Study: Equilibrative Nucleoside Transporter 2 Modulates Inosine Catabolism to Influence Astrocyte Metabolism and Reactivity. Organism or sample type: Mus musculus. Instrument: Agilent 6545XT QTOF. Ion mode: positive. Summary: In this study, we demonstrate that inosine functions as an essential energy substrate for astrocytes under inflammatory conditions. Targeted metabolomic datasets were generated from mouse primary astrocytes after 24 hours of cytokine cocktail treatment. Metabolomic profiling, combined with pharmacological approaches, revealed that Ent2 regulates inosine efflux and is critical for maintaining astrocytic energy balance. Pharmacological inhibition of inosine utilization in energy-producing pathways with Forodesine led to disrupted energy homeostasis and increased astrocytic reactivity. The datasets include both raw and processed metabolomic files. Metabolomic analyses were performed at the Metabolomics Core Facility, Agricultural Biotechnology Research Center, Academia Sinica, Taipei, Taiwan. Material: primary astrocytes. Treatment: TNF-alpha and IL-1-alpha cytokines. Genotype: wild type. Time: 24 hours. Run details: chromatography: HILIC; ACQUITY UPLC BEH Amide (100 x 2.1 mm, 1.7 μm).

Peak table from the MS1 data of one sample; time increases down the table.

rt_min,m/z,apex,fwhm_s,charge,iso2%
9.87,320.873,2.5e2,4,-,-
9.88,111.080,4.9e2,24,-,-
9.88,182.081,3.2e2,6,-,-
9.88,143.154,3.2e2,3,-,-
9.93,139.075,2.9e2,4,-,-
9.93,430.160,2.6e2,4,-,-
9.94,375.097,4.3e2,17,-,-
9.98,109.064,3.8e2,8,-,-
10.01,79.054,3.1e2,9,-,-
10.02,250.986,3.0e2,18,-,-
10.03,100.076,3.0e2,5,-,-
10.04,153.138,3.2e2,11,-,-
10.04,130.159,3.0e2,13,-,-
10.05,116.071,2.8e2,4,-,-
10.05,413.264,2.7e2,7,-,-
10.06,152.070,2.9e2,6,-,-
10.06,108.044,3.0e2,11,-,-
10.08,421.328,4.1e2,55,-,-
10.08,430.160,2.5e2,5,-,-
10.09,122.096,3.0e2,12,-,-
10.11,70.065,3.9e2,27,-,-
10.11,155.069,3.7e2,24,-,-
10.12,137.096,3.3e2,12,-,-
10.13,107.086,3.2e2,4,-,-
10.14,138.951,2.9e2,18,-,-
10.15,84.045,2.9e2,17,-,-
10.16,375.098,3.1e2,7,-,-
10.16,111.044,2.5e2,12,-,-
10.17,250.987,3.3e2,25,-,-
10.18,111.080,4.9e2,7,-,-
10.19,320.872,3.1e2,3,-,-
10.20,127.074,3.7e2,8,-,-
10.21,109.101,5.1e2,123,-,-
10.21,55.054,3.4e2,10,-,-
10.22,288.087,2.3e2,6,-,-
10.23,136.062,3.7e2,17,-,-
10.24,243.218,6.9e2,26,-,-
10.25,109.064,3.6e2,8,-,-
10.25,413.264,3.1e2,9,-,-
10.27,100.076,3.1e2,3,-,-
10.27,183.101,2.7e2,4,-,-
10.28,137.096,3.3e2,8,-,-
10.28,430.160,2.5e2,6,-,-
10.29,81.913,5.4e2,170,-,-
10.30,205.035,4.8e2,167,-,-
10.31,127.075,3.3e2,16,-,-
10.32,73.085,2.3e2,5,-,-
10.35,119.087,3.4e2,8,-,-
10.36,183.102,2.8e2,4,-,-
10.38,70.065,4.1e2,15,-,-
10.38,121.064,3.0e2,3,-,-
10.40,153.091,4.0e2,25,-,-
10.43,413.264,2.8e2,3,-,-
10.44,143.154,3.4e2,8,-,-
10.47,111.080,5.6e2,25,-,-
10.47,138.951,3.6e2,7,-,-
10.47,129.101,2.7e2,5,-,-
10.49,281.048,7.5e2,158,-,-
10.49,70.065,3.0e2,3,-,-
10.50,109.064,4.3e2,13,-,-
10.50,136.062,3.2e2,4,-,-
10.51,130.159,3.8e2,8,-,-
10.52,112.076,2.6e2,4,-,-
10.52,183.101,2.3e2,2,-,-
10.54,137.096,3.5e2,13,-,-
10.54,124.076,2.7e2,3,-,-
10.56,122.096,3.0e2,3,-,-
10.56,375.097,2.8e2,9,-,-
10.57,107.086,3.3e2,5,-,-
10.58,70.065,3.7e2,7,-,-
10.60,413.264,3.2e2,4,-,-
10.62,139.075,3.5e2,11,-,-
10.62,79.054,3.5e2,11,-,-
10.64,109.064,4.8e2,13,-,-
10.65,55.054,3.7e2,22,-,-
10.65,100.075,3.2e2,5,-,-
10.65,128.070,3.0e2,3,-,-
10.65,130.159,3.6e2,8,-,-
10.65,155.069,3.3e2,5,-,-
10.69,165.054,2.6e2,3,-,-
10.70,127.074,3.8e2,11,-,-
10.71,619.178,2.3e2,3,-,-
10.75,128.070,3.0e2,6,-,-
10.76,125.071,3.2e2,11,-,-
10.76,138.951,2.5e2,3,-,-
10.77,202.105,2.9e2,5,-,-
10.78,375.097,2.8e2,3,-,-
10.78,156.140,2.5e2,4,-,-
10.80,155.069,3.1e2,5,-,-
10.83,100.075,2.8e2,4,-,-
10.84,122.096,3.2e2,3,-,-
10.85,112.076,3.1e2,3,-,-
10.86,130.159,3.2e2,5,-,-
10.88,129.101,3.7e2,4,-,-
10.90,119.087,2.6e2,6,-,-
10.92,55.054,4.0e2,15,-,-
10.92,447.343,2.7e2,5,-,-
10.93,108.044,2.7e2,5,-,-
10.94,111.080,4.7e2,11,-,-
10.94,436.112,3.1e2,5,-,-
